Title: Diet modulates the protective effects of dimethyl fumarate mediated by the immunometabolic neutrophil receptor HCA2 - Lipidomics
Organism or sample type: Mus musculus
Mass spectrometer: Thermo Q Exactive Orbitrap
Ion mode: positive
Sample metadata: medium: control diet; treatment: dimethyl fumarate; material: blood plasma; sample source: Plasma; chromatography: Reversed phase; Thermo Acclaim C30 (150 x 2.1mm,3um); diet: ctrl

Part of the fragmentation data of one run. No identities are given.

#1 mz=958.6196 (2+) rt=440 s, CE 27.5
132.696	94
133.086	304
247.605	143
291.989	168
301.807	144
302.810	140
309.279	999
532.818	177
597.941	194
623.334	205
842.024	174
872.567	178
1811.580	234

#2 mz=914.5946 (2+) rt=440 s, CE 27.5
133.086	332
148.896	82
153.958	81
177.112	105
177.962	88
309.280	999
310.283	221
344.707	113
439.550	142
1188.325	134

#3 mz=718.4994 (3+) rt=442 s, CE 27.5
159.927	26
177.112	61
180.469	28
184.072	30
195.675	29
224.045	35
232.655	35
246.846	30
246.902	33
309.280	999
310.283	164
335.302	41
354.763	47
373.521	41
404.896	37
480.371	41
1127.015	54
1303.043	61
1701.098	55

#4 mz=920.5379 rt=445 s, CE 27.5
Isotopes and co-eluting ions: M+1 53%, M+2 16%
71.073	18
86.097	265
89.060	26
91.055	26
91.949	40
91.954	35
111.121	18
119.085	18
120.040	17
146.982	466
309.280	21
489.237	28
513.233	20
647.503	69
669.488	999
793.481	239
852.552	88

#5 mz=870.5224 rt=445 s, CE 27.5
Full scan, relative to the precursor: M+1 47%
67.055	18
69.071	18
73.029	18
86.097	250
87.045	30
89.060	44
91.952	70
133.087	45
146.982	437
162.957	23
208.049	21
254.094	21
287.724	20
309.281	79
311.258	41
338.003	19
489.239	27
546.575	23
597.490	97
619.368	23
619.472	999
742.267	23
743.464	280
802.537	129

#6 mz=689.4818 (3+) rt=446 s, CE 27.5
161.400	31
184.074	999
201.748	33
233.063	41
309.280	338
460.121	39
478.864	46
490.607	43
572.381	56
764.231	60
793.116	52
843.575	58
917.985	53
2008.404	61

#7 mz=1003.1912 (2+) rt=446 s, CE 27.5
164.587	59
177.112	122
196.716	80
243.192	68
260.922	67
289.021	73
309.280	999
310.284	179
311.298	94
315.017	91
325.522	73
589.312	88
681.809	95
793.475	95
831.220	94
1134.650	95
1290.505	97
1518.706	102

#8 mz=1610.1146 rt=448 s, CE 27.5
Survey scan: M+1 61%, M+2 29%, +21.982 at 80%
115.164	67
133.380	83
141.147	95
150.000	85
157.981	84
184.074	999
184.856	83
186.335	91
205.095	99
229.907	94
293.637	104
296.174	98
297.990	101
367.007	147
622.934	145
643.132	144
673.910	128
776.867	140
824.784	138

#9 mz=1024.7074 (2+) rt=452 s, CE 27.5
145.405	25
177.113	43
185.324	25
209.099	32
209.684	30
309.280	999
310.284	206
863.706	46
943.054	48
1350.325	45
1898.504	59

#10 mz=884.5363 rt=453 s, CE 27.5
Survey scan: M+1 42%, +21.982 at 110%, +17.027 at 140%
73.954	183
76.973	204
89.060	513
91.951	999
146.983	425
242.867	225
293.114	226
309.279	463
445.456	212
508.920	221
619.471	452
665.445	220

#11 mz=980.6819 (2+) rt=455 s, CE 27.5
146.981	48
164.397	47
177.112	94
233.147	52
240.744	47
264.635	52
309.280	999
310.284	196
319.599	65
320.118	59
652.829	66
780.488	66
897.601	79
1174.927	79

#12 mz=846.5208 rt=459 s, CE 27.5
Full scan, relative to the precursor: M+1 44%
67.054	19
79.940	16
86.097	353
91.953	112
146.982	999
153.970	15
188.009	33
237.223	16
465.239	37
573.490	233
595.472	816
604.470	15
640.366	14
657.308	16
719.465	308
778.536	215

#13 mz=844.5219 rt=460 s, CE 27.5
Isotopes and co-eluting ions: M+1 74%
61.983	75
86.097	628
91.948	140
91.954	201
162.956	999
184.075	122
191.080	82
378.211	87
399.072	84
430.952	88
623.502	127
785.460	209

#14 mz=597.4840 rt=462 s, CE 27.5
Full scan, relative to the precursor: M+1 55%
57.070	517
67.055	500
69.070	558
71.042	408
91.054	481
91.948	816
91.954	999
93.070	504
95.086	621
128.086	371
188.777	442
232.021	394
533.946	523

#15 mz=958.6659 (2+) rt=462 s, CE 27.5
133.086	170
157.156	39
168.349	36
170.999	38
205.947	39
224.159	57
250.513	43
273.749	46
309.280	999
310.283	163
367.808	49
612.255	63
1073.159	81
1581.507	74

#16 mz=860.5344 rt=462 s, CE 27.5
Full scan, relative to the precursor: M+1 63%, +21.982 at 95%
86.097	352
91.949	518
96.090	254
146.982	999
298.260	271
595.470	942
636.710	267
658.726	317
759.590	277
778.543	339

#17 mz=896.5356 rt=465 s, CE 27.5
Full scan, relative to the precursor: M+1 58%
71.073	21
81.070	14
86.097	260
91.055	10
91.950	65
95.086	13
133.102	15
146.982	459
188.009	12
203.180	10
337.274	40
465.243	16
489.239	36
623.504	64
645.488	999
769.481	238
778.506	11
828.553	134

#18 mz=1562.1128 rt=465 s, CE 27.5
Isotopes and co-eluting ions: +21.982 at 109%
125.000	24
146.982	25
184.074	999
198.091	15
645.486	76
756.563	22
769.480	18
806.577	12
828.558	21
896.096	10

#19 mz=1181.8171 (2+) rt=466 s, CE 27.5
184.074	70
255.607	81
315.830	96
438.689	100
573.495	142
595.473	999
596.474	305
645.485	782
646.492	230
719.461	614
720.466	232
769.479	359
778.537	627
779.548	208
828.563	371
829.553	150
955.049	110
1254.692	140
2322.525	188

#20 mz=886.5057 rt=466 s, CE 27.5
86.097	288
91.949	372
102.858	109
136.008	102
146.982	408
154.129	122
354.130	106
399.161	117
623.510	125
645.489	999
701.791	130
737.809	135

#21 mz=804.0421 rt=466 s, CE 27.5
57.070	12
68.941	13
86.097	177
87.100	18
89.060	11
91.953	40
95.086	13
125.000	13
146.982	294
147.986	11
150.079	10
171.786	11
184.074	999
243.259	11
313.276	13
314.279	17
423.125	12
598.490	32
619.469	24
620.475	280
621.478	38
744.465	25
794.097	12

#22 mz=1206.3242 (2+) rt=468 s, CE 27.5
170.665	47
234.056	40
254.286	47
505.786	48
573.487	89
595.469	247
619.474	176
620.473	145
645.487	999
646.489	294
719.465	183
744.462	83
769.479	280
770.478	90
778.539	190
828.551	320
829.558	123
1530.856	77

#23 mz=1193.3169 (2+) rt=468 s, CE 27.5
198.155	115
208.507	96
279.675	130
324.982	119
373.964	131
595.473	548
596.473	153
619.469	999
620.473	258
645.492	889
646.491	227
719.468	384
743.469	452
744.473	182
769.479	452
778.537	499
779.544	161
802.543	481
828.557	494
829.562	175
1141.730	166
1288.306	163
1500.399	171
2100.866	167

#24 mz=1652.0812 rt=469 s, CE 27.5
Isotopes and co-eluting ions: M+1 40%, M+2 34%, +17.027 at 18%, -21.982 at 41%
146.981	355
150.707	172
169.016	175
184.074	323
200.377	194
201.210	257
220.214	210
255.618	225
284.841	254
352.826	243
357.621	235
375.204	300
595.469	504
619.470	402
645.490	999
769.481	321
823.447	336
1101.112	372
1259.069	379

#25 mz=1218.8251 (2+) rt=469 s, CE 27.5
198.088	48
204.591	51
324.336	62
410.172	75
619.473	411
620.484	117
645.487	999
646.495	215
743.463	225
769.482	275
802.543	174
828.548	310
829.555	140
1137.514	82
1873.774	96

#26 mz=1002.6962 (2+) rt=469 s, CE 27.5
144.944	59
151.174	70
205.497	69
309.279	999
376.052	95
380.449	97
409.268	84
414.854	85
442.293	115

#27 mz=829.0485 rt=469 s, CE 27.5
67.055	32
81.070	44
83.007	32
86.097	472
91.949	80
91.955	47
109.102	30
138.957	29
146.982	987
184.228	26
224.245	30
337.275	73
408.297	30
465.238	41
489.236	40
623.164	30
623.503	105
624.510	34
637.530	31
645.488	999
646.491	143
769.476	85

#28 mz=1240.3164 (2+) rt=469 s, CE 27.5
170.206	399
185.619	448
197.181	460
245.826	483
250.963	616
284.592	479
318.913	598
371.828	560
645.488	999
769.481	885
992.579	812

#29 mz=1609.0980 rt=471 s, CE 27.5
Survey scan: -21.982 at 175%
119.319	71
139.519	85
146.982	565
154.229	77
158.813	94
189.203	94
198.089	127
210.357	96
289.805	122
619.473	999
620.478	472
629.227	149
645.486	919
646.492	632
743.462	265
770.492	173
802.541	233
803.539	199
828.397	161
829.560	186

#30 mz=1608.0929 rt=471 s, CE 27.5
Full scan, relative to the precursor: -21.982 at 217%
146.982	494
159.492	73
172.601	72
198.089	105
225.244	99
279.152	110
446.535	112
598.056	118
619.474	847
645.485	999
721.711	117
743.469	333
769.482	253
784.270	131
802.547	188
828.554	213
858.438	111
1151.575	153

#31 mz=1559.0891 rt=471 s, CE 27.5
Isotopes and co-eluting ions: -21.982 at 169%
142.804	200
146.982	945
146.991	139
148.606	147
167.425	191
184.074	268
193.969	228
407.218	261
480.582	273
595.473	601
596.477	495
619.472	953
620.476	999
729.241	257
1467.152	337

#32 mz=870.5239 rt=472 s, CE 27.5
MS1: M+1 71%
86.097	295
89.060	45
91.949	142
133.086	53
146.982	426
195.225	55
249.800	40
309.279	65
313.273	98
365.272	43
597.486	52
619.471	999
743.470	295
767.576	50
802.536	210

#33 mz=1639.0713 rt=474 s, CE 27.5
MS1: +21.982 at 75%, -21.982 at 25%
114.207	27
120.016	25
125.001	43
128.734	26
128.918	36
145.526	31
146.982	81
184.074	999
217.679	38
230.217	38
329.121	45
621.490	102
1426.386	64

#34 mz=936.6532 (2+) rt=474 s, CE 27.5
131.641	25
133.086	168
133.095	27
168.782	31
177.113	38
234.056	33
295.632	40
309.280	999
310.284	196
525.872	41
545.421	44
694.042	53
1411.985	51
1452.295	52

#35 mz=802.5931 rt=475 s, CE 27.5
57.071	19
67.055	15
71.073	24
71.086	21
79.054	19
81.070	23
83.086	25
85.102	18
86.097	458
91.951	49
95.086	39
97.102	16
109.102	19
117.071	20
131.086	24
146.982	972
184.074	272
188.009	26
239.237	27
313.274	101
441.238	33
487.225	50
502.427	17
597.493	94
619.368	22
619.472	999
619.577	27
743.463	116

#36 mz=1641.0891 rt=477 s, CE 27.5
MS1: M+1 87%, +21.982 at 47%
125.000	36
146.982	15
184.074	999
490.817	10
621.488	22
782.577	26
804.572	12
1165.992	16

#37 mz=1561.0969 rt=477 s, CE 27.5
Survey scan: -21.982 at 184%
117.101	47
124.077	47
146.982	999
154.398	54
166.024	53
184.074	895
198.090	110
253.237	75
295.995	75
465.240	105
475.956	102
573.489	184
574.495	93
595.474	704
596.472	395
599.502	163
621.489	699
622.490	597
719.472	323
720.467	233
745.484	390
746.482	230
778.543	217
779.545	226
804.552	290
805.558	285
1067.297	98
1250.929	110

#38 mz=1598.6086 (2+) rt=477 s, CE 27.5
230.344	91
330.861	88
455.171	95
599.503	179
621.487	999
622.490	235
645.491	348
745.479	451
746.486	148
769.484	225
802.534	131
804.554	647
828.552	163
907.573	128
1505.642	130
1549.595	134
2610.222	159

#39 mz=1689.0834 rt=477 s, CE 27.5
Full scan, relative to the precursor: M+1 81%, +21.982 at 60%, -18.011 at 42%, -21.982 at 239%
118.296	38
132.061	50
140.821	44
146.982	382
184.073	200
192.017	49
215.805	56
358.370	77
420.163	74
459.737	73
599.506	253
621.486	999
622.493	209
623.499	102
745.478	339
804.555	325
1119.721	90

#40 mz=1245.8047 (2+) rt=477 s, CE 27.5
184.073	192
295.011	158
335.324	186
381.832	169
417.133	175
435.253	163
599.496	271
621.489	999
622.493	454
745.482	636
746.491	526
789.080	181
804.560	582
805.561	435
1424.070	282
1511.744	246

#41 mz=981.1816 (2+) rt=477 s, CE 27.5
154.116	70
191.155	59
227.775	66
262.238	78
308.965	73
309.280	999
310.284	182
405.514	81
507.491	135
631.986	103
1699.963	112

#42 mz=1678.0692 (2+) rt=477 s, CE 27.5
253.259	179
375.017	188
390.016	218
451.661	220
496.339	218
503.550	258
621.487	965
622.489	409
645.483	291
745.479	999
746.487	265
803.558	249
804.554	834
805.560	444
828.563	397
1720.375	249
2098.591	308
3349.195	342

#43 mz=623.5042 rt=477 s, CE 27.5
51.980	312
61.049	349
67.055	495
71.086	377
81.070	474
85.101	375
91.055	496
91.949	999
95.086	654
104.107	408
107.087	420
109.102	435
112.984	326
184.075	805
286.116	357
383.732	399
481.109	403

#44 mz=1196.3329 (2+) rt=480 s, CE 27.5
198.089	30
208.183	11
216.428	14
306.492	13
310.367	14
347.078	13
465.239	50
502.328	16
524.306	17
599.505	205
600.508	118
621.487	999
622.490	622
623.493	96
745.480	500
746.483	361
747.477	65
804.554	496
805.559	342
806.563	74
1200.470	17
1258.869	20

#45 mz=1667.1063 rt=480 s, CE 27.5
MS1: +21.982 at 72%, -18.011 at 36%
121.064	11
125.000	37
139.773	11
146.982	43
182.309	13
184.074	999
292.230	16
308.529	16
317.849	17
327.601	19
376.904	20
414.300	18
504.471	18
621.491	40
622.489	22
782.571	33
849.013	21
977.096	22

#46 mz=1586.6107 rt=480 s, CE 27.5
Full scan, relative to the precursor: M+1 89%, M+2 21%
146.982	411
184.074	59
198.090	56
263.237	17
465.240	46
502.333	14
524.311	14
599.505	217
600.508	34
620.479	11
621.487	999
622.491	138
745.480	379
746.486	64
804.554	342
805.558	64

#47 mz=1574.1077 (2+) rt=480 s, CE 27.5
294.901	84
393.082	81
412.803	88
595.385	93
595.474	265
599.503	193
621.485	961
622.489	419
648.925	100
719.470	225
745.478	643
746.486	318
778.538	284
779.537	109
804.554	999
805.559	536
2203.910	141

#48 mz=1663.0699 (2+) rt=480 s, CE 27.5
230.858	69
276.385	59
335.715	58
573.493	77
595.473	179
599.507	153
621.489	999
622.493	272
719.474	109
745.481	788
746.483	157
778.547	136
804.554	831
805.555	169
1521.070	89
1856.033	101
1950.354	99
2095.593	99
2214.025	88
2991.624	106

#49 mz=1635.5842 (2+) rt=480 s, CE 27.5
238.207	80
595.480	169
599.508	170
621.487	999
622.494	372
645.490	120
671.502	209
745.481	550
746.487	292
778.533	152
795.500	167
804.555	859
805.562	313

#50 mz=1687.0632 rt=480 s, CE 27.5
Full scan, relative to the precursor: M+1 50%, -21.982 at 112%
146.981	712
146.988	95
172.585	128
174.652	122
184.073	322
196.849	137
333.142	206
355.647	160
595.476	226
599.507	217
621.487	999
622.493	577
745.482	480
804.550	309
1173.056	242

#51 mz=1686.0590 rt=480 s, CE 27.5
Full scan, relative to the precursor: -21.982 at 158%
146.982	681
150.049	143
163.581	138
185.564	152
193.541	147
350.222	162
370.431	184
389.129	179
497.807	186
507.784	268
595.477	341
599.504	255
621.489	999
622.490	440
735.175	249
745.485	625
748.301	274
804.549	463
830.454	262
1599.064	254
